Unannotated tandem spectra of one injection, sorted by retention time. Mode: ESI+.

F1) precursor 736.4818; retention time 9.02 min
<peaks>
736.4854=10000
309.2801=1488
733.4869=1295
307.2610=1146
411.3646=923
733.5308=908
734.0182=744
129.0779=640
717.4912=640
629.8690=625
734.5793=580
629.4199=565
734.4684=565
299.0080=536
654.9551=536
133.0907=521
708.0243=491
719.1215=491
221.1996=476
297.1316=476
323.2654=476
475.3087=476
</peaks>

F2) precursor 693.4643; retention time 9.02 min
<peaks>
693.4677=10000
309.2741=1138
147.1122=813
310.2928=755
691.4664=755
691.5177=674
413.2750=464
690.4977=464
350.2468=441
691.9340=441
658.7728=430
263.2387=406
264.1678=406
97.0630=372
306.2050=372
690.9897=372
373.2560=360
690.7870=360
561.3551=349
523.3084=337
683.1814=337
691.1650=337
</peaks>

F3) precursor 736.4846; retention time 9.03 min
<peaks>
736.4864=10000
309.2854=2325
733.9951=1189
733.5429=1171
307.2655=1049
323.2600=979
279.2367=839
696.4473=717
373.2855=699
734.4660=682
685.4526=647
717.0101=647
337.3185=612
419.3464=612
463.3047=594
344.8984=577
649.4180=577
734.5481=577
267.1286=559
590.3942=559
113.1314=542
733.4708=525
</peaks>

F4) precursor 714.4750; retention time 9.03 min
<peaks>
714.4673=10000
711.5220=2500
309.2818=2338
711.5766=1672
310.2843=845
712.5071=756
711.9829=737
712.3983=665
309.2028=648
363.1311=629
283.2583=612
711.8369=612
199.1498=594
585.3872=594
131.0884=558
632.9625=558
660.7618=558
181.1577=540
289.1526=540
531.2261=540
593.5397=540
597.9014=540
</peaks>

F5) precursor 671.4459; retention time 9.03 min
<peaks>
671.4520=10000
309.2838=2517
307.2525=1626
669.5121=1581
669.4265=1202
165.1254=1025
668.4075=913
323.2587=847
468.2843=824
669.4614=824
89.0552=779
642.4438=757
467.3401=713
81.0660=690
221.1481=690
668.5289=690
137.0674=668
391.2441=668
403.2289=668
662.5014=646
669.9373=646
139.1089=623
</peaks>

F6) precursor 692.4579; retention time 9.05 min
<peaks>
692.4582=10000
309.2772=2917
690.4277=1497
123.0793=1322
392.3434=1147
295.2490=1122
325.2539=1047
133.0818=1022
689.9848=997
146.9873=972
689.0768=948
643.9292=898
279.2317=873
689.5079=873
690.4958=873
284.1173=848
339.3038=823
525.2799=823
137.0965=798
340.7118=798
187.1440=773
263.2399=773
</peaks>

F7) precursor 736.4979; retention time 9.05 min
<peaks>
733.9994=10000
734.9902=9122
734.4951=9000
732.5050=6374
733.5055=6374
732.9733=5248
733.1593=5248
250.1854=5122
734.5620=5122
311.8919=5000
734.4568=5000
127.1174=4874
481.2726=4874
670.9626=4874
733.5455=4874
233.1391=4500
168.1118=4374
175.0099=4374
722.7028=4374
449.2267=4248
553.3562=4124
310.3213=3998
</peaks>

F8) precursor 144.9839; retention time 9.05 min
<peaks>
121.9657=10000
131.9615=4324
144.9802=4187
</peaks>

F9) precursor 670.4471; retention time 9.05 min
<peaks>
670.4517=10000
309.2825=4014
133.0852=3591
668.3995=3381
292.3080=2817
667.5245=2747
493.2560=2676
307.2611=2605
92.0589=2534
151.1111=2394
228.1814=2324
667.4880=2253
108.0894=2183
389.2722=2183
111.1153=2113
135.0784=2113
224.1885=2113
245.1800=2113
283.1064=2042
668.1350=2042
299.0866=1971
313.2175=1971
</peaks>

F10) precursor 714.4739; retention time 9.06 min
<peaks>
714.4717=10000
711.5699=1810
711.4546=1267
323.2570=1018
703.4954=973
217.1042=882
471.2721=882
595.4244=837
697.5418=837
215.1270=770
307.2568=770
309.2858=770
624.3992=770
244.1670=746
554.4114=746
712.7336=746
679.4296=724
289.1483=701
310.2768=701
712.4866=701
139.0352=679
185.0645=633
</peaks>

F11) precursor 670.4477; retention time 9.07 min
<peaks>
670.4449=10000
309.2791=3643
667.4854=2737
666.9395=1810
668.4352=1554
179.0813=1368
659.4478=1322
667.3769=1299
668.5014=1160
118.0911=928
667.9513=928
233.2228=882
335.2794=882
385.2417=859
402.2254=859
496.8362=836
668.9424=812
285.8512=789
323.2517=789
668.3491=789
477.2100=742
315.0518=719
</peaks>

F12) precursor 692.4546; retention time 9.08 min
<peaks>
692.4587=10000
690.4691=3354
689.4902=2260
689.5466=1594
689.9656=1561
217.1035=1428
326.3211=1428
301.0409=1329
220.1282=1262
690.3833=1262
690.5599=1229
355.2086=1130
445.3222=1063
169.0803=1030
175.1153=1030
642.4396=1030
281.2199=997
290.2621=997
658.1691=997
487.3726=964
197.1108=930
310.2121=930
</peaks>

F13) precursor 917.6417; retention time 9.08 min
<peaks>
917.6509=10000
915.0862=2969
914.5986=1562
915.6631=1138
913.8909=1071
916.0740=1071
913.6729=1049
914.0638=938
913.5917=893
914.1017=893
677.9807=870
831.5579=826
115.0752=781
906.1154=781
915.6024=781
151.1104=759
699.5140=759
215.1388=737
374.7008=714
467.3119=714
302.2082=670
322.2428=670
</peaks>

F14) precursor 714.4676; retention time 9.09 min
<peaks>
714.4705=10000
712.4989=2032
459.2764=1181
214.1546=1099
356.7791=934
400.7611=934
711.4854=934
109.0707=906
441.3069=851
694.5133=824
711.9827=824
640.4446=797
712.1910=797
176.7953=769
705.9910=769
711.4407=769
325.2633=742
630.4280=742
444.9390=714
260.1779=687
241.0747=659
280.2347=659
</peaks>

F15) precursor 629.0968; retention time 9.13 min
<peaks>
629.0948=10000
626.4103=3970
627.4088=3401
625.4766=1521
570.1074=1315
262.1973=1289
626.9089=1083
627.4832=1057
626.0500=980
319.1841=953
190.8997=902
626.9464=902
259.0409=876
139.0763=850
101.0955=773
626.4901=773
306.2065=748
123.0791=721
127.0724=696
157.1209=696
273.1848=696
457.3393=696
</peaks>

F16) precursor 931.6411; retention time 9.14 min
<peaks>
931.6401=10000
929.6670=2018
847.5616=1107
927.6182=1063
920.6354=998
867.5558=976
927.9877=976
851.5613=955
215.1287=933
848.5702=889
929.1639=846
209.1180=803
321.2461=803
772.5286=803
726.0044=781
389.2442=716
846.5415=694
229.2387=673
844.0409=651
896.9582=651
928.5891=651
322.2208=629
</peaks>

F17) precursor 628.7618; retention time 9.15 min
<peaks>
628.7570=10000
626.4208=2250
255.1220=1183
186.1198=974
193.0991=974
372.2424=882
190.9138=858
248.1595=858
625.0507=858
626.4910=858
626.9208=836
625.4365=789
227.1447=766
115.0756=719
311.2913=696
363.1465=696
575.9930=673
215.1458=649
137.1348=626
349.2122=626
137.0575=603
319.2096=603
</peaks>

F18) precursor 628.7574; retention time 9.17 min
<peaks>
628.7549=10000
190.9029=1472
81.0320=1093
626.4173=974
311.1870=855
247.8335=807
175.1319=784
260.1224=712
283.2454=712
291.1969=712
299.2672=689
313.2032=689
461.1719=689
256.2761=665
129.0533=641
165.0898=617
336.9816=594
448.2975=594
233.1756=570
255.1530=570
350.2242=570
460.9770=570
</peaks>

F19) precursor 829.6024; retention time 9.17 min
<peaks>
829.5988=10000
826.5366=2734
827.5899=2324
825.5500=1914
827.0541=1846
826.0519=1470
309.2860=1060
826.3214=957
311.2908=906
826.8617=906
825.6419=872
828.0243=854
307.2644=701
825.3892=649
744.4754=632
769.0259=632
811.9985=615
321.1960=598
345.2037=581
548.8054=581
742.0219=581
113.0994=547
</peaks>

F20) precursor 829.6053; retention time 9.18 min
<peaks>
829.6039=10000
826.0529=4053
827.5540=2389
826.5551=2318
825.5513=2266
827.0510=1115
828.0650=1097
791.0210=903
309.2754=885
827.6765=832
310.2849=690
427.2059=655
193.0601=637
501.3637=637
825.8103=602
397.2229=584
786.5439=584
83.0838=566
772.5259=566
774.5336=566
746.5090=549
766.3773=549
</peaks>

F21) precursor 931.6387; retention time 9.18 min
<peaks>
931.6464=10000
929.6733=1544
847.5508=1449
928.3184=1242
927.6396=1226
929.5994=1226
928.6742=876
928.0968=860
237.0995=748
227.1992=653
537.4373=653
848.5355=653
849.3781=637
609.9279=605
844.5767=589
929.5287=589
768.5013=573
685.4528=541
795.5449=541
685.4800=526
762.3519=526
852.0504=526
</peaks>

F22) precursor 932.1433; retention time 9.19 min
<peaks>
932.1504=10000
847.5594=2041
929.6953=1187
930.6204=869
928.6693=825
848.0557=738
848.5773=695
872.5557=651
311.2976=564
929.1842=564
593.5859=550
85.0661=536
117.0870=536
929.6356=521
391.1321=492
311.1965=478
892.8122=478
926.5969=478
930.1561=478
203.1072=463
309.2889=463
826.0777=449
</peaks>

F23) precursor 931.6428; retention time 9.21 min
<peaks>
931.6418=10000
849.0648=2310
848.0477=1522
929.6041=1385
929.6884=1332
921.6023=1277
849.5712=1196
186.1214=1168
509.3431=1087
928.6610=1060
780.5275=1033
408.9576=951
315.1493=924
928.6010=897
927.6682=870
847.7629=842
851.5686=842
635.0809=815
687.5319=788
307.2540=761
538.3895=761
929.4693=761
</peaks>

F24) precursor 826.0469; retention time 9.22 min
<peaks>
826.0477=10000
309.2784=3944
823.5381=3427
823.0671=1992
175.1314=1912
428.3093=1912
822.6288=1753
823.3110=1634
760.5933=1593
506.3889=1474
643.9883=1474
822.5588=1474
89.0608=1434
699.9953=1434
311.2979=1395
646.8996=1395
109.0996=1355
327.1455=1355
579.4005=1355
797.8797=1355
824.2035=1355
166.1151=1314
</peaks>

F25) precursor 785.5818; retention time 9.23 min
<peaks>
782.0204=10000
785.5776=6816
782.5217=5239
781.5128=3943
783.5210=3464
783.5583=3464
783.0353=1915
784.0418=1493
277.2129=1381
749.8920=1240
309.2801=1183
629.9415=1155
236.1039=1127
241.2584=1127
782.1453=1127
87.0610=1099
286.7105=1042
782.2903=1042
503.3018=958
783.9893=958
151.0752=901
117.0886=873
</peaks>

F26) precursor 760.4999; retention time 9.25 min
<peaks>
757.5151=10000
309.2733=9018
757.5753=7281
757.0280=7170
758.5287=6740
758.0284=5543
757.9031=4672
307.2574=4564
595.4675=4021
758.5814=3803
221.1457=3696
543.3840=3585
612.4122=3370
755.8124=3370
157.1215=3260
751.0394=3260
756.4780=3152
261.2848=3042
284.2660=3042
493.2312=3042
99.0798=2934
147.1182=2825
</peaks>

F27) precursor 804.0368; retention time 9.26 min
<peaks>
804.0311=10000
801.6083=2607
135.1190=2521
307.2554=2521
801.0504=2521
801.6425=2307
175.1365=2136
725.5036=1922
800.5079=1880
310.2523=1837
801.5576=1837
302.2024=1794
801.5092=1794
801.4409=1623
802.5204=1623
79.0631=1580
277.2171=1580
749.1392=1495
225.1526=1452
485.0756=1410
321.2012=1324
377.2271=1324
</peaks>

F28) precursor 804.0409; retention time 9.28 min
<peaks>
311.3106=10000
802.0228=9296
117.0880=7892
801.5951=7720
307.2684=6667
389.2661=6489
635.4542=6489
740.9561=6489
801.0845=6140
163.1029=5962
282.2193=5962
448.2564=5962
746.4827=5790
175.1316=5613
199.0600=5613
427.9607=5613
525.3392=5613
189.1324=5438
336.7238=5438
715.9617=5438
663.4478=5263
307.9531=5089
</peaks>

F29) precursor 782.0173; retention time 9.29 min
<peaks>
782.0196=10000
780.5056=3063
780.0049=2250
117.0922=1939
779.5485=1699
779.0102=1580
778.5344=1556
307.2646=1364
221.1450=1172
115.0745=1125
311.2910=1053
309.2632=957
780.1678=933
780.4122=909
778.0111=885
672.9507=862
98.1035=813
455.1602=813
778.4455=813
557.4260=790
702.4650=790
223.1549=766
</peaks>

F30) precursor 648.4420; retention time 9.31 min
<peaks>
648.4428=10000
645.4062=1332
645.4771=1296
645.5274=1190
186.1263=1172
645.4523=995
117.0899=835
646.4751=764
645.3321=710
262.1972=657
326.2860=657
247.8280=640
291.2170=604
646.1814=604
227.8201=586
101.0587=568
332.2283=568
405.1829=568
471.3351=568
473.4172=551
403.8216=533
420.2407=533
</peaks>

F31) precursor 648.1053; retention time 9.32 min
<peaks>
648.1049=10000
645.3209=1468
267.1768=1269
228.1378=1094
628.2703=1020
117.0910=920
645.4558=920
629.0945=895
421.2553=870
645.3900=870
636.9180=846
644.5047=846
185.1093=821
211.0918=821
446.1694=821
640.8009=796
247.1604=771
644.4437=771
233.1740=746
137.1063=721
166.1296=721
295.2290=696
</peaks>

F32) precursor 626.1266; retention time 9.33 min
<peaks>
623.0325=10000
624.0359=2172
622.0305=1492
541.0078=598
393.9702=451
243.9411=411
</peaks>

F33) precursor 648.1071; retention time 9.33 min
<peaks>
648.1089=10000
325.2777=1504
645.5093=1109
205.1295=865
99.0755=733
418.3389=733
644.9384=733
645.4484=714
644.4491=677
542.6204=658
217.1020=639
371.2433=620
175.1294=602
344.8956=602
229.0495=564
87.0387=545
285.8538=545
581.3213=545
215.1441=526
289.1337=526
296.1599=526
618.4339=526
</peaks>

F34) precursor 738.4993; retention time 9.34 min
<peaks>
738.4944=10000
411.3515=1976
735.5317=1899
736.4940=1743
735.4749=1590
735.0342=1472
307.1453=1395
539.3793=1395
137.1353=1279
283.2620=1279
720.5143=1279
436.2914=1201
734.5421=1201
512.3424=1163
717.7281=1124
524.7198=1085
734.4953=1085
735.5889=1085
389.2537=1046
122.0625=1007
487.2371=1007
265.1416=969
</peaks>

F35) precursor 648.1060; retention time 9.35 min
<peaks>
648.1111=10000
644.4913=1133
215.1420=854
645.4586=823
186.1316=792
646.4064=745
645.6782=730
645.5379=683
646.5076=652
575.2740=621
121.0777=590
282.2823=559
115.0767=543
313.2002=528
495.3427=512
525.8681=512
553.3504=512
387.2052=497
605.1214=497
166.1304=481
475.3680=481
646.4539=481
</peaks>

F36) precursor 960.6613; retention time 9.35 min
<peaks>
960.6581=10000
957.6046=968
198.0841=753
777.3660=731
878.5880=731
475.3227=710
958.5282=710
959.0938=688
189.1747=645
243.1127=645
958.1799=645
360.9998=602
881.6005=602
339.2211=581
836.0453=581
853.4777=581
893.5724=581
912.7976=581
276.0616=559
427.2600=559
564.2770=559
602.4044=559
</peaks>

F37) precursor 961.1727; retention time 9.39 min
<peaks>
959.6526=10000
958.6915=4264
957.6049=2741
957.5393=2488
717.0317=2335
879.5775=2182
957.6661=1979
958.1500=1878
899.7324=1675
593.4486=1625
552.7218=1573
906.5298=1573
309.2681=1523
581.3729=1472
634.3867=1472
953.8741=1472
302.7069=1422
434.2275=1422
297.1594=1371
467.3624=1371
957.1398=1371
953.5146=1320
</peaks>

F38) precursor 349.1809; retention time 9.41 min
<peaks>
349.1841=10000
341.3164=605
347.1339=403
151.0998=387
241.1631=387
123.0335=370
141.1556=353
311.8318=353
347.0828=353
347.1652=353
113.1327=336
285.0780=336
317.1525=336
171.1150=319
147.0450=286
135.0772=269
</peaks>

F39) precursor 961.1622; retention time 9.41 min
<peaks>
961.1649=10000
739.4500=1193
958.2054=1015
603.8479=964
957.1003=964
951.7251=939
241.1779=914
959.6054=888
182.9287=863
561.3649=863
884.0720=863
311.2883=837
714.9718=837
793.5756=812
697.3823=787
717.9522=787
876.0860=787
956.5905=787
958.3429=762
907.0961=736
957.1741=736
273.1804=710
</peaks>

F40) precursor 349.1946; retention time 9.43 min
<peaks>
347.1827=10000
195.0911=6720
99.0441=5000
347.1261=5000
169.0496=4531
256.2863=4063
140.9858=3749
163.0712=3749
332.1954=3437
181.2009=3280
262.8837=3126
289.1314=3126
187.1166=2500
</peaks>

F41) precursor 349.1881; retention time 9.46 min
<peaks>
347.1727=10000
333.2001=5774
198.1047=3945
173.1284=3663
232.9693=3521
331.2014=3521
160.1153=3099
117.9363=2959
194.0818=2817
167.1056=2677
334.8948=2535
</peaks>

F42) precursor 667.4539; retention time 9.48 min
<peaks>
667.4510=10000
665.4595=2698
665.3504=1710
386.9166=1514
273.1946=1316
369.1907=1316
215.1478=1283
319.0715=1283
664.4614=1283
157.1199=1250
664.5300=1184
87.0540=1151
173.1210=1086
251.1675=1053
428.3199=1020
519.4923=987
174.0710=954
651.7589=954
664.4095=954
265.2195=921
383.2194=921
117.0926=855
</peaks>

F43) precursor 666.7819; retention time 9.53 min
<peaks>
666.7823=10000
664.4490=4395
438.3473=3257
291.2287=3030
439.2018=3030
495.2704=3030
584.6630=2803
215.1443=2727
663.4536=2651
264.1827=2500
322.7061=2424
157.1044=2273
153.0863=2197
271.8363=2197
497.3308=2197
416.1720=2122
551.3174=2122
181.0736=2046
248.8365=2046
487.6588=2046
579.3201=2046
383.1494=1970
</peaks>

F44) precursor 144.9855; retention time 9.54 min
<peaks>
121.9660=10000
131.9620=4634
123.9673=626
</peaks>

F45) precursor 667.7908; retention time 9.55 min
<peaks>
667.7905=10000
665.4401=1278
665.4728=1178
665.3573=1002
175.1301=927
233.1755=927
665.9498=865
311.2956=852
666.2169=777
664.7542=739
526.3864=651
665.0074=564
561.6692=551
309.2891=539
247.1547=476
185.1177=464
438.2812=451
306.2065=438
581.4246=438
607.6400=438
80.0481=426
209.1332=426
</peaks>

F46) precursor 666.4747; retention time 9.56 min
<peaks>
186.1254=10000
663.4535=8706
664.9709=5293
383.3050=4472
399.3221=4000
269.1350=3883
380.2453=3765
204.1522=3648
426.2556=3648
393.9099=3531
331.1962=3293
337.1734=3176
379.1851=3176
397.1800=3176
407.2890=3176
233.1680=3059
271.1508=3059
87.0450=2941
93.0662=2941
221.1203=2941
362.9344=2941
291.2235=2824
</peaks>

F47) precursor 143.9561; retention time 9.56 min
<peaks>
121.9660=10000
131.9602=5068
92.9471=781
</peaks>

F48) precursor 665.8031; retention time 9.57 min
<peaks>
244.1724=10000
663.4639=9217
495.2713=9019
440.2089=7845
311.2908=7453
438.7950=7453
147.1176=7255
279.1545=7255
439.1989=7255
604.4219=7056
117.0924=6863
415.3080=6863
205.0890=6665
221.1470=6665
638.0226=6665
185.1059=6469
408.3948=6469
583.3735=6469
175.1329=6078
491.9385=6078
475.3029=5686
553.8591=5686
</peaks>

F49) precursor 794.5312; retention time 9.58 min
<peaks>
794.5242=10000
790.5214=2749
791.5151=2720
790.5895=2507
792.5613=2175
791.0599=2114
111.0788=2024
792.0490=1993
793.0143=1813
307.2600=1661
186.1206=1510
322.2097=1481
791.0156=1450
261.1871=1148
435.2339=1118
283.2643=1088
746.3746=1057
762.5065=1057
779.0347=1057
195.1482=1027
365.0312=1027
209.0747=997
</peaks>

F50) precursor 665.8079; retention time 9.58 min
<peaks>
663.4724=10000
619.9033=6763
123.0419=6196
649.9982=5913
190.9021=5776
379.1849=5210
286.8586=5068
663.1182=4788
247.8293=4648
311.3286=4507
418.1216=4365
344.9033=4226
447.3041=4084
127.1490=3943
662.4839=3943
641.9304=3804
663.2925=3804
369.3625=3662
435.3225=3662
544.4194=3662
273.1822=3521
327.1784=3521
</peaks>

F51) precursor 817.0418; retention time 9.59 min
<peaks>
817.0463=10000
813.5779=2808
815.0219=2765
813.5233=2594
309.2831=2339
814.2495=1957
814.5774=1788
814.0725=1574
309.3080=1532
310.2776=1489
812.3408=1489
815.1578=1489
540.3156=1446
413.3741=1404
679.4879=1362
697.5141=1362
802.6749=1362
564.3760=1277
582.9000=1277
695.1221=1233
710.7713=1233
233.0769=1191
</peaks>

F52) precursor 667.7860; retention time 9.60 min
<peaks>
667.7875=10000
666.2094=707
447.2999=538
634.1925=527
117.0902=506
665.9543=496
438.2904=485
665.4349=475
157.1054=401
383.2573=401
642.4396=401
496.3199=380
660.1954=380
186.1323=359
409.7736=359
383.1957=348
267.1822=337
267.8383=337
313.1980=337
643.4009=337
664.4236=327
329.8944=306
</peaks>

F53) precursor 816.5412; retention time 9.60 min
<peaks>
816.5382=10000
175.1369=1714
80.9453=1682
233.1750=1620
813.3944=1589
813.5472=1433
311.3004=1277
441.9823=1215
814.5536=1215
707.4636=1184
132.9823=1090
146.1058=1090
414.2866=1090
814.5997=1059
624.8829=1028
796.5550=1028
308.2697=997
108.0848=966
612.4125=966
699.3564=966
813.6352=966
814.0657=966
</peaks>

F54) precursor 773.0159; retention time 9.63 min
<peaks>
773.0213=10000
309.2833=2706
175.1316=2368
505.3372=2222
307.2617=2029
770.5195=2029
235.1607=1884
768.8473=1837
441.2973=1788
116.0784=1643
239.9163=1595
770.1302=1547
545.8900=1498
569.3892=1498
667.8225=1498
693.4821=1498
161.0985=1449
443.4106=1401
123.1098=1353
239.1665=1353
771.0192=1353
87.0415=1305
</peaks>

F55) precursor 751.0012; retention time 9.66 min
<peaks>
751.0063=10000
309.2809=2634
748.4543=1494
701.1133=1281
748.8260=1281
291.1468=1210
607.0007=1210
742.7028=1103
447.3080=1068
734.5503=1068
313.1750=1032
699.7065=997
235.1302=961
749.0197=961
254.1078=925
535.3225=925
749.1899=925
271.1158=890
739.8378=890
748.5400=890
514.0191=854
747.4379=854
</peaks>

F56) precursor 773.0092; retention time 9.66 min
<peaks>
773.0113=10000
769.5673=4105
305.8788=3843
770.5322=2736
583.3847=1842
760.7224=1737
147.1136=1684
771.0314=1632
179.1179=1579
503.8181=1526
406.1646=1474
414.2680=1474
437.2454=1474
526.2814=1474
689.9167=1474
261.2303=1421
273.1831=1421
753.3066=1421
197.1168=1368
325.2175=1368
553.8670=1368
560.8505=1368
</peaks>

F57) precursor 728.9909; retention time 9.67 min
<peaks>
728.9932=10000
727.0261=1621
725.4839=1502
725.6191=1411
726.5201=1382
234.8326=1231
495.2221=1231
378.0550=1021
726.4105=991
291.2839=931
177.0407=901
363.3345=901
626.5320=901
243.1196=871
539.3331=871
686.4299=871
726.3526=871
149.1318=840
276.8511=840
307.0249=840
307.2635=840
554.3795=840
</peaks>

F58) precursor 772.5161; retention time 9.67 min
<peaks>
772.5203=10000
768.5254=2286
769.5254=2067
770.5107=1625
769.6104=1433
396.9356=1157
770.1152=1157
525.3657=1102
715.1151=1074
409.2697=1019
439.3335=1019
770.8257=992
770.0306=937
768.8705=909
95.0830=881
175.1281=881
769.7094=854
195.0687=799
393.2516=799
287.2831=771
670.9527=771
737.4932=771
</peaks>

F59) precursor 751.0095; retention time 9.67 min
<peaks>
751.0009=10000
747.5104=2350
115.0759=1834
309.2792=1232
745.0948=1203
581.2519=1060
558.0574=1003
135.0719=917
427.9334=917
135.1200=888
186.1270=859
487.3257=831
435.2731=802
498.3387=802
515.2734=802
292.2155=774
310.2804=774
359.1687=774
695.7771=774
698.6304=774
307.2702=745
353.3131=745
</peaks>

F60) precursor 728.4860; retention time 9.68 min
<peaks>
728.4879=10000
685.4421=1210
161.1323=954
726.4150=801
471.3111=784
694.8479=767
475.3607=698
193.0735=681
686.4878=665
618.2611=630
331.2296=596
432.3722=596
726.5313=596
642.4353=562
310.2838=545
360.9084=545
595.4194=545
699.8116=545
257.8227=528
572.6960=528
628.4699=528
131.0705=511
</peaks>
